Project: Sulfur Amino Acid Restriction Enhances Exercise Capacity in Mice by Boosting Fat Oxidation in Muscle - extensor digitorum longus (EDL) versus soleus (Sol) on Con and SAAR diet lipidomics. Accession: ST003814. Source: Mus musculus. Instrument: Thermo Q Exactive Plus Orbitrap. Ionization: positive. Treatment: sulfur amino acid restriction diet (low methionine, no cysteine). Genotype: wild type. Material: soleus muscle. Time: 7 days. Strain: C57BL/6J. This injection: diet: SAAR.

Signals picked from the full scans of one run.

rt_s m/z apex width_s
905 630.508 7.4e5 8
905 429.372 7.1e5 44
905 790.536 6.9e5 12
905 910.733 4.9e5 11
905 465.466 4.9e5 28
905 732.553 4.6e5 10
905 754.619 4.1e5 10
905 552.534 3.8e5 8
907 774.316 2.7e6 11
907 784.583 1.3e6 11
907 647.458 9.9e5 10
907 822.599 8.0e5 12
907 479.409 7.7e5 8
907 791.344 5.1e5 8
907 732.590 4.0e5 10
908 632.524 1.5e6 11
908 870.596 1.2e6 10
908 724.524 4.5e5 11
908 510.393 4.0e5 8
908 894.667 3.2e5 8
909 858.596 2.7e6 10
909 794.602 2.2e6 15
909 704.559 1.9e6 8
911 770.604 2.1e6 11
911 547.345 2.1e6 10
911 764.559 1.2e6 11
911 650.571 6.6e5 10
911 580.493 6.2e5 13
911 734.607 3.7e5 11
911 662.571 3.6e5 8
912 659.477 9.9e5 10
912 754.563 6.3e5 6
912 585.448 3.3e5 8
914 789.327 5.5e5 10
914 846.667 5.3e5 12
914 842.603 3.2e5 11
915 787.913 5.3e5 10
915 826.572 4.9e5 8
915 789.317 4.3e5 11
916 772.621 2.7e6 12
916 761.653 1.5e6 11
916 445.367 1.0e6 12
916 833.649 8.0e5 10
916 536.466 4.2e5 10
916 687.203 3.8e5 22
918 656.524 1.4e6 11
918 754.574 1.3e6 7
918 756.634 1.0e6 10
918 828.550 6.1e5 11
918 510.524 3.7e5 25
918 847.671 3.1e5 12
919 851.634 1.7e6 12
919 805.677 7.6e5 12
919 692.691 5.5e5 14
919 944.754 4.8e5 31
919 846.635 4.1e5 12
921 758.569 1.4e6 15
921 816.550 8.6e5 14
921 603.607 5.9e5 10
921 311.257 5.9e5 10
921 591.497 5.7e5 17
921 766.609 4.3e5 8
921 653.550 3.4e5 8
921 617.430 3.2e5 11
922 798.539 2.9e6 14
922 782.568 2.5e6 12
922 405.372 1.1e6 10
922 641.302 8.1e5 24
922 742.610 8.1e5 10
922 447.382 6.0e5 10
922 385.273 4.5e5 12
922 559.425 3.4e5 10
922 294.315 3.0e5 11
923 622.649 2.7e6 10
923 647.422 1.9e6 8
923 605.622 1.0e6 10
923 860.613 8.9e5 12
923 573.487 8.1e5 12
923 824.659 7.7e5 11
923 916.722 5.8e5 21
923 734.526 4.0e5 10
923 646.576 3.6e5 8
923 634.576 3.2e5 10
925 822.635 2.9e6 10
925 730.539 1.9e6 10
925 683.656 8.1e5 39
925 613.479 6.3e5 12
925 729.649 5.4e5 37
925 621.628 5.0e5 12
925 265.252 3.1e5 19
926 826.631 1.4e6 11
926 963.905 5.7e5 39
926 699.603 4.5e5 37
926 569.396 4.4e5 10
926 279.158 3.6e5 39
926 594.618 3.1e5 14
928 776.614 2.4e6 8
928 802.574 2.2e6 11
928 684.202 2.1e6 8
928 458.362 1.2e6 10
928 683.607 1.2e6 36
928 717.613 6.5e5 25
928 529.461 5.5e5 8
928 658.292 3.7e5 8
928 912.749 3.5e5 15
928 493.497 3.4e5 25
929 531.407 2.2e6 22
929 657.592 1.9e6 35
929 706.539 7.2e5 11
929 478.316 7.0e5 24
929 702.648 6.3e5 35
929 376.211 5.6e5 36
929 941.704 5.2e5 14
929 793.628 3.4e5 10
929 413.265 3.1e5 15
930 665.654 2.8e6 36
930 565.436 2.3e6 8
930 597.936 1.8e6 28
930 800.722 1.6e6 11
930 588.532 1.5e6 10
930 392.286 1.1e6 42
930 802.739 1.1e6 15
930 920.754 1.0e6 17
930 418.258 8.3e5 22
930 738.585 7.7e5 10
930 264.268 7.6e5 11
930 884.612 7.5e5 10
930 730.575 7.2e5 8
930 755.577 7.2e5 19
930 285.242 5.7e5 13
930 714.556 5.1e5 8
930 804.624 5.1e5 7
930 809.587 4.5e5 25
930 829.678 4.5e5 13
930 734.613 3.7e5 8
930 608.633 3.5e5 12
930 490.388 3.3e5 12
930 446.398 3.2e5 6
930 486.394 3.1e5 6
932 746.604 2.5e6 10
932 716.558 1.2e6 11
932 774.708 1.1e6 18
932 967.720 1.0e6 11
932 784.728 6.5e5 12
932 684.611 6.3e5 33
932 687.495 5.4e5 8
932 653.655 5.3e5 8
932 436.268 4.6e5 36
932 874.309 4.6e5 7
932 798.636 4.2e5 14
932 666.600 3.9e5 21
932 892.723 3.7e5 17
932 258.278 3.5e5 26
933 537.878 2.9e6 24
933 772.728 2.0e6 14
933 759.671 1.5e6 18
933 658.624 1.5e6 8
933 641.597 1.5e6 8
933 523.472 1.1e6 10
933 479.482 1.1e6 10
933 746.676 9.1e5 11
933 942.738 8.7e5 14
933 786.744 7.9e5 18
933 728.702 7.2e5 7
933 596.524 7.1e5 11
933 713.654 7.0e5 43
933 758.712 6.7e5 14
933 730.681 6.1e5 12
933 432.346 5.4e5 7
933 496.508 5.3e5 12
933 743.677 5.2e5 19
933 535.883 5.2e5 22
933 768.755 5.0e5 15
933 478.388 4.9e5 11
933 783.671 4.8e5 10
933 463.377 4.3e5 7
933 668.616 4.2e5 31
933 555.889 3.5e5 29
933 595.941 3.5e5 24
933 744.697 3.3e5 10
934 658.540 1.7e6 8
934 800.555 1.6e6 12
934 358.200 1.2e6 22
934 946.769 1.1e6 13
934 501.322 7.9e5 11
934 818.566 6.1e5 11
934 888.646 5.7e5 8
934 599.503 4.9e5 4
934 288.289 4.3e5 25
934 697.365 4.3e5 19
934 742.718 4.1e5 6
934 708.576 3.2e5 19
936 808.665 1.9e6 8
936 639.495 1.9e6 7
936 617.513 1.4e6 7
936 938.760 1.3e6 21
936 337.273 9.8e5 8
936 732.554 9.6e5 8
936 830.647 4.6e5 6
937 865.649 1.4e6 18
937 841.650 1.2e6 22
937 532.439 9.4e5 6
937 667.612 7.4e5 32
937 515.412 6.4e5 6
937 814.535 3.3e5 7
937 567.498 3.0e5 8
939 804.568 1.2e6 18
939 694.493 8.3e5 22
939 789.531 6.9e5 10
939 842.566 6.8e5 6
939 701.409 5.8e5 11
939 739.524 3.7e5 19
939 761.500 3.6e5 11
940 819.693 9.3e5 8
940 749.535 9.2e5 19
940 772.620 8.6e5 15
940 311.103 5.7e5 8
940 837.597 5.4e5 19
940 679.572 4.3e5 10
940 663.706 4.2e5 8
940 668.451 4.0e5 8
941 662.913 3.0e6 10
941 307.109 2.6e6 11
941 792.603 2.5e6 18
941 808.562 2.4e6 19
941 443.197 2.0e6 11
941 707.604 2.0e6 11
941 363.171 1.9e6 11
941 739.551 1.5e6 19
941 794.546 1.3e6 18
941 496.235 1.3e6 11
941 779.555 9.1e5 17
941 749.906 7.0e5 13
941 825.682 6.8e5 10
941 679.915 5.2e5 11
941 806.619 5.0e5 10
941 810.568 4.4e5 14
941 661.822 4.1e5 14
941 763.901 4.0e5 15
941 495.618 3.4e5 8
943 664.003 2.9e6 14
943 555.323 2.6e6 11
943 499.260 2.2e6 13
943 387.134 1.1e6 13
943 801.532 9.8e5 17
943 611.384 9.8e5 8
943 773.623 8.0e5 10
943 850.608 5.4e5 22
943 765.249 5.1e5 17
943 775.515 5.1e5 8
943 648.428 3.8e5 11
943 309.067 3.7e5 8
944 704.557 2.9e6 11
944 747.513 1.7e6 19
944 790.573 1.7e6 17
944 549.487 1.0e6 18
944 808.583 9.6e5 11
944 552.304 8.5e5 14
944 633.400 6.7e5 10
944 667.445 5.6e5 10
944 893.696 4.3e5 19
946 723.529 1.7e6 21
946 329.084 1.6e6 6
946 608.376 1.0e6 13
946 846.598 9.5e5 11
946 718.610 7.7e5 13
946 751.216 6.8e5 15
946 739.572 6.5e5 10
946 921.727 4.4e5 22
946 665.096 4.4e5 10
946 308.112 3.3e5 10
947 663.994 2.4e6 11
947 662.902 2.3e6 6
947 796.562 2.3e6 19
947 778.552 1.6e6 17
947 809.566 1.2e6 19
947 800.536 1.0e6 18
947 775.544 1.0e6 25
947 836.592 8.0e5 15
947 805.571 7.4e5 18
947 791.555 6.5e5 18
947 794.584 5.6e5 10
948 822.577 1.9e6 22
948 814.423 5.4e5 7
948 706.574 4.9e5 10
948 526.431 3.2e5 12
950 892.692 8.2e5 11
950 607.371 6.5e5 6
950 523.435 5.5e5 11
950 264.268 5.2e5 7
950 864.625 3.3e5 13
951 782.649 1.9e6 10
951 920.723 5.5e5 19
951 817.561 4.0e5 10
951 454.367 3.8e5 12
951 822.598 3.5e5 21
953 808.665 7.1e5 15
953 310.310 6.8e5 11
953 495.440 3.8e5 10
954 826.675 2.7e6 14
954 667.611 1.0e6 52
954 311.257 9.2e5 13
954 282.278 6.5e5 17
954 562.555 4.3e5 7
954 702.319 3.8e5 14
954 964.908 3.4e5 124
955 580.565 6.5e5 10
955 794.614 5.0e5 15
955 711.595 4.5e5 35
955 949.788 3.6e5 17
955 666.599 3.4e5 24
955 589.555 3.0e5 6
957 828.648 2.6e6 11
957 624.519 2.4e6 11
957 593.513 1.6e6 11
957 844.644 1.4e6 10
957 638.572 9.5e5 6
957 652.671 8.7e5 13
957 866.662 8.1e5 14
957 430.375 6.7e5 25
957 631.469 5.5e5 8
957 666.686 4.7e5 11
957 572.524 3.4e5 11
957 510.524 3.4e5 34
957 771.636 3.3e5 6
957 639.495 3.1e5 7
957 674.534 3.1e5 14
957 664.670 3.0e5 20
957 733.593 3.0e5 7
958 944.754 2.0e6 17
958 758.221 1.9e6 10
958 964.780 1.1e6 19
958 692.618 1.1e6 11
958 848.650 9.9e5 10
958 838.628 8.5e5 11
958 493.497 5.6e5 17
958 802.571 5.6e5 10
958 568.566 3.6e5 13
958 949.709 3.1e5 18
958 759.570 3.0e5 35
959 677.468 1.2e6 10
959 480.513 1.1e6 10
959 710.592 1.1e6 24
961 790.687 2.8e6 10
961 782.606 1.6e6 8
961 689.510 1.4e6 8
961 748.585 1.3e6 8
961 985.881 9.2e5 127
961 507.440 9.0e5 7
961 824.650 7.1e5 24
961 670.337 5.5e5 124
961 479.482 4.7e5 18
961 940.780 4.3e5 11
962 806.648 1.2e6 17
962 833.709 1.1e6 11
962 780.633 9.8e5 14
962 874.668 9.6e5 10
962 839.698 9.4e5 11
962 515.338 9.1e5 15
962 734.570 7.6e5 11
962 766.654 5.9e5 8
962 734.738 5.3e5 11
962 667.529 3.6e5 6
962 768.634 3.1e5 11
964 598.540 1.1e6 11
964 826.571 9.7e5 11
964 762.623 8.7e5 13
964 665.510 8.1e5 7
964 465.264 6.7e5 13
964 338.276 6.6e5 17
964 445.367 5.0e5 28
964 837.681 3.9e5 10
965 619.529 2.6e6 11
965 842.662 2.1e6 20
965 832.662 1.6e6 13
965 664.586 1.2e6 10
965 718.633 1.2e6 10
965 792.670 8.0e5 13
965 501.430 6.9e5 8
965 702.648 6.1e5 14
965 657.485 4.9e5 7
965 812.658 3.5e5 20
966 601.519 2.9e6 14
966 649.660 2.6e6 11
966 736.765 5.8e5 13
966 706.633 4.6e5 8
966 744.680 3.8e5 46
966 714.658 3.8e5 20
966 564.498 3.7e5 8
968 774.600 3.0e6 10
968 429.372 2.4e6 24
968 658.596 8.6e5 105
968 645.654 3.9e5 7
968 850.667 3.3e5 13
969 756.589 1.6e6 11
969 939.848 1.5e6 13
969 830.605 1.3e6 11
969 523.435 6.8e5 8
969 259.169 4.6e5 13
969 628.493 3.1e5 8
